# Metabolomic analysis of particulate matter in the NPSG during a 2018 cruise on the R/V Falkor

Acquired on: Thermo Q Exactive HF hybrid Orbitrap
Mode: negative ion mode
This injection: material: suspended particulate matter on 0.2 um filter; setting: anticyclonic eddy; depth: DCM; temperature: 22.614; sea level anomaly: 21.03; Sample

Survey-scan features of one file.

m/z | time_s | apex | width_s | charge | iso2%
259.119 | 116 | 9.2e5 | 118 | - | -
215.092 | 116 | 7.9e5 | 127 | - | -
91.029 | 116 | 7.5e5 | 5 | - | -
61.987 | 118 | 2.3e6 | 8 | - | -
60.983 | 119 | 1.1e6 | 14 | - | -
115.075 | 121 | 1.1e6 | 5 | - | -
277.129 | 122 | 2.1e6 | 17 | 1 | -
289.130 | 123 | 1.3e6 | 18 | - | -
205.071 | 124 | 1.3e6 | 165 | - | -
106.040 | 125 | 4.0e6 | 12 | - | -
61.987 | 125 | 2.4e6 | 24 | - | -
161.081 | 127 | 8.0e5 | 33 | - | -
61.001 | 134 | 1.2e6 | 7 | - | -
74.993 | 136 | 1.8e6 | 45 | - | -
106.040 | 137 | 3.9e6 | 10 | - | -
83.024 | 137 | 1.7e6 | 5 | - | -
109.040 | 137 | 1.0e6 | 4 | - | -
132.056 | 137 | 7.8e5 | 12 | - | -
107.035 | 138 | 1.5e6 | 22 | - | -
91.021 | 140 | 1.3e6 | 26 | - | -
60.983 | 141 | 1.1e6 | 13 | - | -
60.870 | 144 | 7.4e5 | 9 | - | -
107.035 | 151 | 1.6e6 | 4 | - | -
132.056 | 151 | 1.0e6 | 8 | - | -
60.983 | 157 | 1.1e6 | 10 | - | -
156.012 | 158 | 2.1e6 | 481 | - | -
60.983 | 160 | 1.2e6 | 9 | - | -
129.060 | 161 | 2.7e6 | 20 | - | -
61.987 | 161 | 2.4e6 | 23 | - | -
106.040 | 163 | 4.4e6 | 4 | - | -
107.035 | 163 | 1.5e6 | 4 | - | -
83.024 | 163 | 1.5e6 | 5 | - | -
124.990 | 163 | 1.1e6 | 17 | - | -
109.040 | 163 | 8.2e5 | 21 | - | -
96.959 | 163 | 7.4e5 | 21 | - | -
60.983 | 169 | 1.1e6 | 5 | - | -
60.983 | 177 | 1.1e6 | 11 | - | -
61.987 | 178 | 2.2e6 | 37 | - | -
114.935 | 183 | 1.0e6 | 18 | - | -
337.906 | 184 | 2.0e6 | 63 | - | -
61.001 | 186 | 1.2e6 | 18 | - | -
339.904 | 188 | 9.3e5 | 58 | - | -
60.983 | 190 | 1.1e6 | 11 | - | -
107.035 | 198 | 7.9e5 | 10 | - | -
74.993 | 198 | 1.3e6 | 58 | - | -
60.983 | 198 | 1.1e6 | 6 | - | -
115.026 | 199 | 2.0e6 | 15 | - | -
114.019 | 199 | 1.2e6 | 13 | - | -
60.983 | 206 | 1.1e6 | 7 | - | -
61.987 | 210 | 2.2e6 | 5 | - | -
106.040 | 212 | 3.8e6 | 4 | - | -
107.035 | 212 | 1.2e6 | 4 | - | -
109.040 | 213 | 8.9e5 | 5 | - | -
61.987 | 219 | 2.1e6 | 7 | - | -
60.983 | 222 | 1.1e6 | 14 | - | -
61.002 | 222 | 7.5e5 | 11 | - | -
106.040 | 228 | 3.6e6 | 14 | - | -
136.040 | 229 | 3.1e6 | 14 | - | -
107.035 | 233 | 2.0e6 | 7 | - | -
109.040 | 233 | 1.6e6 | 7 | - | -
91.029 | 233 | 9.6e5 | 7 | - | -
92.024 | 233 | 7.3e5 | 13 | - | -
60.967 | 235 | 7.8e5 | 12 | - | -
132.056 | 236 | 8.3e5 | 12 | - | -
61.017 | 236 | 7.7e5 | 15 | - | -
106.040 | 237 | 5.8e6 | 7 | - | -
83.024 | 237 | 1.9e6 | 7 | - | -
60.983 | 242 | 1.1e6 | 13 | - | -
74.993 | 243 | 1.2e6 | 9 | - | -
179.087 | 246 | 1.2e6 | 19 | - | -
60.983 | 251 | 1.1e6 | 9 | - | -
71.013 | 251 | 7.3e5 | 26 | - | -
83.024 | 253 | 1.7e6 | 7 | - | -
60.983 | 262 | 1.0e6 | 11 | - | -
61.987 | 269 | 4.1e6 | 48 | - | -
61.001 | 271 | 8.8e5 | 8 | - | -
60.983 | 272 | 1.1e6 | 13 | - | -
106.040 | 278 | 5.3e6 | 5 | - | -
107.035 | 278 | 1.5e6 | 5 | - | -
91.029 | 278 | 7.9e5 | 5 | - | -
61.987 | 279 | 1.5e7 | 21 | - | -
60.983 | 284 | 1.1e6 | 24 | - | -
83.024 | 285 | 1.8e6 | 10 | - | -
107.035 | 285 | 1.3e6 | 5 | - | -
109.040 | 285 | 1.1e6 | 5 | - | -
249.977 | 286 | 8.4e5 | 387 | - | -
114.935 | 286 | 7.3e5 | 9 | - | -
126.904 | 288 | 2.2e6 | 14 | - | -
94.979 | 288 | 7.3e6 | 471 | - | -
106.040 | 293 | 4.0e6 | 6 | 1 | -
107.035 | 293 | 1.1e6 | 4 | - | -
109.040 | 294 | 1.3e6 | 6 | - | -
60.983 | 302 | 1.1e6 | 16 | - | -
106.040 | 304 | 3.5e6 | 5 | - | -
89.023 | 307 | 1.1e6 | 27 | - | -
61.001 | 308 | 1.3e6 | 34 | - | -
114.935 | 308 | 7.8e5 | 52 | - | -
61.987 | 316 | 3.8e6 | 11 | - | -
60.983 | 325 | 1.2e6 | 19 | - | -
199.170 | 326 | 1.0e6 | 400 | - | -
107.035 | 329 | 7.9e5 | 6 | - | -
107.035 | 336 | 1.1e6 | 4 | - | -
60.983 | 337 | 1.0e6 | 7 | - | -
132.056 | 343 | 9.3e5 | 13 | - | -
106.040 | 344 | 4.3e6 | 13 | 1 | -
107.035 | 344 | 1.5e6 | 5 | - | -
83.024 | 345 | 1.6e6 | 12 | - | -
109.040 | 345 | 9.2e5 | 12 | - | -
128.034 | 347 | 7.5e5 | 41 | - | -
126.997 | 360 | 8.7e5 | 8 | - | -
126.997 | 365 | 9.9e5 | 8 | - | -
124.990 | 370 | 1.3e6 | 30 | - | -
60.983 | 370 | 1.2e6 | 5 | - | -
61.017 | 370 | 7.6e5 | 9 | - | -
60.967 | 374 | 8.1e5 | 9 | - | -
60.983 | 377 | 1.2e6 | 5 | - | -
90.970 | 379 | 1.1e6 | 82 | - | -
60.983 | 379 | 9.4e5 | 4 | - | -
107.035 | 380 | 1.5e6 | 11 | - | -
60.869 | 388 | 7.7e5 | 5 | - | -
61.115 | 388 | 7.9e5 | 7 | - | -
60.869 | 396 | 7.2e5 | 11 | - | -
60.983 | 397 | 1.1e6 | 10 | - | -
106.040 | 397 | 6.7e6 | 4 | 1 | -
83.024 | 397 | 2.2e6 | 4 | - | -
107.035 | 397 | 1.9e6 | 4 | - | -
109.040 | 397 | 1.6e6 | 4 | - | -
132.056 | 397 | 1.2e6 | 4 | - | -
91.029 | 397 | 1.1e6 | 4 | - | -
65.013 | 397 | 8.8e5 | 5 | - | -
74.993 | 398 | 2.3e6 | 62 | - | -
173.045 | 398 | 9.0e5 | 170 | - | -
153.039 | 400 | 1.2e6 | 14 | - | -
150.041 | 401 | 3.3e6 | 15 | 1 | -
60.983 | 407 | 1.2e6 | 5 | - | -
60.967 | 407 | 7.5e5 | 10 | - | -
60.983 | 411 | 1.0e6 | 5 | - | -
205.071 | 416 | 1.2e6 | 131 | - | -
60.008 | 418 | 1.7e6 | 73 | 1 | -
60.983 | 421 | 1.1e6 | 15 | - | -
106.040 | 423 | 3.8e6 | 6 | - | -
107.035 | 423 | 1.2e6 | 6 | - | -
90.970 | 436 | 1.5e6 | 58 | - | -
60.983 | 436 | 1.1e6 | 12 | - | -
302.683 | 436 | 7.4e5 | 43 | - | -
303.681 | 440 | 1.6e6 | 38 | - | -
301.683 | 440 | 1.4e6 | 37 | - | -
305.679 | 440 | 9.9e5 | 38 | - | -
60.967 | 441 | 9.5e5 | 5 | - | -
61.017 | 441 | 7.1e5 | 5 | - | -
392.820 | 444 | 8.2e5 | 31 | - | -
60.992 | 445 | 6.1e8 | 480 | - | -
74.993 | 446 | 3.1e6 | 44 | - | -
260.741 | 446 | 1.5e6 | 24 | - | -
80.916 | 448 | 7.8e7 | 42 | - | -
78.918 | 448 | 6.6e7 | 42 | - | -
262.739 | 448 | 4.3e6 | 25 | - | -
266.735 | 453 | 1.9e6 | 25 | - | -
60.983 | 453 | 1.2e6 | 12 | - | -
142.916 | 454 | 7.4e6 | 43 | - | -
140.918 | 454 | 7.0e6 | 44 | - | -
264.737 | 454 | 4.4e6 | 25 | - | -
304.681 | 454 | 1.0e6 | 44 | - | -
83.024 | 455 | 1.4e6 | 5 | - | -
109.040 | 456 | 1.3e6 | 6 | - | -
106.040 | 456 | 6.5e6 | 5 | 1 | -
107.035 | 456 | 2.2e6 | 5 | - | -
132.056 | 456 | 1.3e6 | 5 | - | -
60.983 | 456 | 1.2e6 | 7 | - | -
91.029 | 456 | 9.2e5 | 6 | - | -
61.001 | 458 | 1.3e6 | 60 | - | -
306.678 | 459 | 7.9e5 | 45 | - | -
90.970 | 461 | 1.7e6 | 39 | - | -
74.993 | 462 | 3.6e6 | 38 | - | -
60.983 | 466 | 1.1e6 | 19 | - | -
184.822 | 470 | 1.2e6 | 53 | - | -
182.824 | 471 | 2.4e6 | 52 | - | -
180.826 | 473 | 1.4e6 | 35 | - | -
197.808 | 475 | 5.4e6 | 4 | - | -
195.811 | 475 | 4.1e6 | 4 | - | -
160.842 | 475 | 1.2e6 | 4 | - | -
162.839 | 475 | 9.1e5 | 4 | - | -
298.687 | 475 | 7.5e5 | 4 | - | -
106.040 | 476 | 8.1e6 | 5 | 1 | -
107.035 | 476 | 2.0e6 | 5 | - | -
132.056 | 476 | 1.4e6 | 5 | - | -
145.051 | 476 | 1.1e6 | 4 | - | -
131.035 | 476 | 8.1e5 | 5 | - | -
61.987 | 478 | 2.8e6 | 11 | - | -
197.808 | 481 | 2.7e6 | 4 | - | -
195.810 | 481 | 1.9e6 | 4 | - | -
199.805 | 481 | 1.2e6 | 4 | - | -
216.791 | 483 | 9.9e5 | 21 | 1 | -
218.789 | 484 | 2.3e6 | 20 | - | -
220.786 | 484 | 1.8e6 | 21 | 1 | 27
92.959 | 486 | 1.2e6 | 46 | - | -
129.892 | 488 | 7.8e5 | 8 | - | -
132.867 | 489 | 1.1e6 | 15 | - | -
174.839 | 492 | 3.8e6 | 23 | - | -
172.841 | 492 | 2.3e6 | 24 | - | -
176.836 | 493 | 2.1e6 | 24 | 1 | 24
132.867 | 493 | 1.2e6 | 15 | - | -
92.927 | 495 | 8.6e5 | 13 | - | -
61.987 | 505 | 6.1e6 | 99 | - | -
129.892 | 505 | 2.1e6 | 18 | - | -
131.889 | 505 | 2.1e6 | 14 | - | -
131.889 | 515 | 2.3e6 | 9 | - | -
197.808 | 519 | 1.7e7 | 4 | - | -
195.811 | 519 | 1.3e7 | 4 | - | -
160.841 | 519 | 1.3e7 | 4 | - | -
162.838 | 519 | 1.2e7 | 4 | - | -
199.805 | 519 | 7.8e6 | 4 | - | -
110.925 | 519 | 3.3e6 | 62 | - | -
112.922 | 519 | 2.8e6 | 58 | - | -
132.867 | 519 | 1.8e6 | 22 | - | -
134.864 | 519 | 1.5e6 | 43 | - | -
126.903 | 519 | 8.9e5 | 59 | - | -
94.924 | 531 | 1.0e6 | 84 | - | -
92.927 | 539 | 1.5e6 | 82 | - | -
74.939 | 547 | 7.6e5 | 21 | - | -
160.841 | 551 | 1.4e6 | 3 | - | -
162.838 | 551 | 1.4e6 | 3 | - | -
197.807 | 551 | 9.7e5 | 3 | - | -
195.810 | 551 | 7.6e5 | 3 | - | -
140.975 | 556 | 3.0e6 | 30 | - | -
87.971 | 556 | 2.5e6 | 29 | - | -
193.979 | 556 | 2.1e6 | 30 | - | -
89.968 | 556 | 1.6e6 | 29 | - | -
197.973 | 556 | 1.3e6 | 30 | - | -
144.969 | 556 | 9.7e5 | 29 | - | -
142.972 | 558 | 3.0e6 | 30 | - | -
195.976 | 558 | 2.8e6 | 31 | - | -
160.841 | 559 | 7.8e5 | 4 | - | -
162.838 | 559 | 7.7e5 | 4 | - | -
70.945 | 561 | 6.3e6 | 37 | - | -
72.942 | 561 | 5.0e6 | 38 | - | -
74.939 | 561 | 1.0e6 | 22 | - | -
133.886 | 562 | 1.3e6 | 63 | - | -
144.869 | 564 | 2.5e6 | 46 | - | -
146.866 | 564 | 2.5e6 | 46 | - | -
148.863 | 567 | 7.8e5 | 46 | - | -
112.984 | 570 | 2.2e6 | 93 | - | -
133.886 | 570 | 1.6e6 | 13 | - | -
130.888 | 573 | 4.4e7 | 32 | 1 | 41
128.891 | 573 | 3.9e7 | 32 | 1 | -
134.883 | 573 | 3.2e6 | 26 | 1 | 7
110.925 | 574 | 6.0e6 | 15 | 1 | 81
126.903 | 574 | 1.6e6 | 13 | - | -
114.919 | 574 | 1.1e6 | 13 | 1 | 8
128.899 | 574 | 1.0e6 | 13 | - | -
224.812 | 576 | 1.8e6 | 5 | 1 | 82
222.815 | 576 | 1.0e6 | 5 | 1 | -
94.979 | 577 | 8.8e5 | 5 | - | -
96.969 | 578 | 1.4e7 | 62 | 1 | 41
94.956 | 578 | 1.1e6 | 25 | 1 | 14
92.959 | 579 | 2.6e6 | 29 | - | -
108.936 | 579 | 8.0e5 | 23 | - | -
170.833 | 580 | 7.3e5 | 15 | - | -
76.990 | 583 | 7.5e5 | 5 | - | -
132.983 | 584 | 1.4e6 | 11 | - | -
124.006 | 584 | 9.5e5 | 13 | - | -
106.040 | 585 | 2.7e6 | 4 | - | -
197.807 | 587 | 3.7e7 | 4 | - | -
195.811 | 587 | 2.9e7 | 4 | - | -
199.805 | 587 | 1.8e7 | 5 | - | -
130.888 | 587 | 1.1e7 | 4 | - | -
128.891 | 587 | 9.6e6 | 4 | - | -
110.925 | 587 | 4.3e6 | 4 | - | -
132.885 | 587 | 4.1e6 | 5 | - | -
132.867 | 587 | 2.5e6 | 4 | - | -
134.864 | 587 | 2.3e6 | 4 | - | -
126.903 | 587 | 1.2e6 | 4 | - | -
80.916 | 587 | 1.1e6 | 26 | - | -
92.927 | 587 | 1.0e6 | 4 | - | -
208.934 | 587 | 1.0e6 | 4 | - | -
136.862 | 587 | 7.8e5 | 4 | - | -
132.056 | 590 | 7.8e5 | 15 | - | -
61.001 | 595 | 8.0e5 | 35 | - | -
60.983 | 596 | 7.1e5 | 8 | - | -
197.807 | 597 | 6.3e6 | 4 | - | -
61.987 | 598 | 3.1e6 | 5 | - | -
389.126 | 604 | 7.4e5 | 14 | - | -
377.086 | 604 | 7.4e5 | 14 | - | -
353.150 | 604 | 1.9e6 | 15 | - | -
341.109 | 604 | 1.9e6 | 13 | 1 | -
255.233 | 605 | 3.9e6 | 350 | 1 | 2
61.987 | 605 | 2.9e6 | 5 | - | -
106.040 | 606 | 3.6e6 | 5 | 1 | -
107.035 | 606 | 1.2e6 | 5 | - | -
109.040 | 606 | 8.1e5 | 5 | - | -
83.024 | 607 | 8.8e5 | 5 | - | -
161.045 | 608 | 8.3e5 | 53 | - | -
61.987 | 609 | 3.0e6 | 11 | - | -
92.959 | 609 | 1.6e6 | 6 | - | -
60.983 | 611 | 8.2e5 | 19 | - | -
92.959 | 612 | 1.4e6 | 8 | - | -
205.071 | 614 | 1.9e6 | 61 | 1 | -
132.983 | 614 | 1.3e6 | 8 | - | -
92.959 | 624 | 1.3e6 | 21 | - | -
60.983 | 624 | 7.9e5 | 14 | - | -
61.987 | 625 | 2.9e6 | 22 | - | -
132.983 | 628 | 1.4e6 | 9 | - | -
94.979 | 633 | 4.2e6 | 174 | - | -
106.040 | 633 | 2.5e6 | 7 | - | -
351.041 | 634 | 7.3e5 | 27 | - | -
112.984 | 636 | 1.0e6 | 97 | - | -
60.983 | 640 | 9.1e5 | 13 | - | -
61.987 | 643 | 2.5e6 | 8 | - | -
132.983 | 643 | 1.4e6 | 17 | - | -
76.990 | 645 | 8.7e5 | 73 | - | -
107.035 | 648 | 1.2e6 | 8 | - | -
146.045 | 649 | 2.0e6 | 14 | 1 | -
161.045 | 654 | 9.0e5 | 36 | - | -
132.983 | 657 | 1.3e6 | 7 | - | -
60.983 | 657 | 8.6e5 | 17 | - | -
61.987 | 659 | 2.7e6 | 11 | - | -
353.150 | 659 | 1.8e6 | 13 | - | -
132.983 | 662 | 1.3e6 | 5 | - | -
92.959 | 667 | 9.9e5 | 82 | - | -
132.983 | 669 | 1.4e6 | 21 | - | -
60.983 | 671 | 9.1e5 | 12 | - | -
61.987 | 672 | 2.4e6 | 10 | - | -
61.987 | 676 | 2.3e6 | 13 | - | -
60.983 | 682 | 9.0e5 | 9 | - | -
60.983 | 685 | 7.7e5 | 6 | - | -
106.040 | 688 | 5.6e6 | 4 | 1 | -
107.035 | 688 | 2.1e6 | 4 | - | -
83.024 | 688 | 1.4e6 | 5 | - | -
109.040 | 688 | 1.3e6 | 4 | - | -
132.056 | 688 | 1.3e6 | 4 | - | -
121.043 | 689 | 2.6e6 | 13 | 1 | -
61.987 | 689 | 2.1e6 | 8 | - | -
132.983 | 690 | 1.4e6 | 19 | - | -
117.018 | 690 | 1.3e6 | 24 | - | -
60.983 | 692 | 8.9e5 | 11 | - | -
248.973 | 693 | 3.8e7 | 209 | - | -
346.872 | 693 | 8.4e5 | 5 | - | -
172.957 | 693 | 7.6e5 | 5 | - | -
74.993 | 702 | 6.0e6 | 197 | - | -
147.029 | 702 | 1.5e6 | 81 | - | -
106.040 | 703 | 5.9e6 | 9 | - | -
107.035 | 703 | 2.2e6 | 8 | - | -
83.024 | 703 | 1.2e6 | 11 | - | -
91.029 | 703 | 8.2e5 | 10 | - | -
145.051 | 703 | 8.1e5 | 9 | - | -
61.987 | 704 | 2.3e6 | 15 | - | -
132.056 | 705 | 1.2e6 | 9 | - | -
60.983 | 710 | 1.1e6 | 32 | - | -
103.003 | 711 | 8.4e5 | 66 | - | -
98.966 | 726 | 1.9e6 | 8 | - | -
132.983 | 730 | 1.5e6 | 69 | - | -
98.966 | 731 | 1.6e6 | 9 | - | -
148.961 | 733 | 7.6e5 | 194 | - | -
76.990 | 739 | 9.9e5 | 117 | - | -
60.983 | 740 | 8.5e5 | 8 | - | -
75.993 | 744 | 8.3e5 | 196 | - | -
106.040 | 753 | 6.9e6 | 8 | - | -
107.035 | 753 | 2.6e6 | 8 | - | -
109.040 | 753 | 1.8e6 | 5 | - | -
132.056 | 753 | 1.5e6 | 8 | - | -
145.051 | 753 | 1.3e6 | 5 | - | -
91.029 | 753 | 8.7e5 | 9 | - | -
131.035 | 753 | 7.3e5 | 4 | - | -
90.970 | 755 | 3.4e6 | 196 | - | -
60.983 | 759 | 9.9e5 | 20 | - | -
61.001 | 766 | 7.9e5 | 6 | - | -
62.996 | 767 | 5.9e6 | 191 | - | -
60.983 | 771 | 1.0e6 | 22 | - | -
171.991 | 773 | 1.2e6 | 5 | - | -
106.040 | 775 | 6.5e6 | 3 | - | -
83.024 | 775 | 1.6e6 | 10 | - | -
61.001 | 775 | 1.1e6 | 13 | - | -
138.937 | 775 | 7.2e5 | 10 | - | -
96.977 | 778 | 1.5e6 | 5 | - | -
140.976 | 778 | 8.3e5 | 13 | - | -
96.941 | 782 | 2.6e6 | 16 | - | -
97.958 | 783 | 1.3e7 | 9 | - | -
196.931 | 783 | 4.6e6 | 29 | - | -
196.923 | 784 | 2.6e7 | 28 | - | -
79.956 | 784 | 1.0e7 | 24 | - | -
330.842 | 784 | 8.2e6 | 33 | - | -
292.895 | 784 | 6.4e6 | 19 | - | -
505.856 | 784 | 1.6e6 | 14 | - | -
625.794 | 784 | 1.2e6 | 14 | - | -
620.851 | 784 | 1.0e6 | 18 | - | -
407.889 | 784 | 9.8e5 | 18 | - | -
735.845 | 784 | 7.5e5 | 13 | - | -
337.906 | 784 | 7.2e5 | 47 | - | -
96.959 | 785 | 1.8e9 | 31 | 1 | 5
194.927 | 785 | 2.6e8 | 30 | - | -
195.926 | 785 | 4.5e6 | 28 | - | -
176.916 | 785 | 2.9e6 | 27 | - | -
97.205 | 785 | 2.0e6 | 17 | - | -
332.838 | 785 | 1.3e6 | 30 | - | -
96.713 | 785 | 1.2e6 | 13 | - | -
414.829 | 785 | 9.3e5 | 13 | - | -
81.952 | 785 | 8.0e5 | 16 | - | -
111.946 | 785 | 8.0e5 | 14 | - | -
107.944 | 785 | 7.4e5 | 12 | - | -
314.865 | 786 | 3.1e7 | 34 | 1 | 26
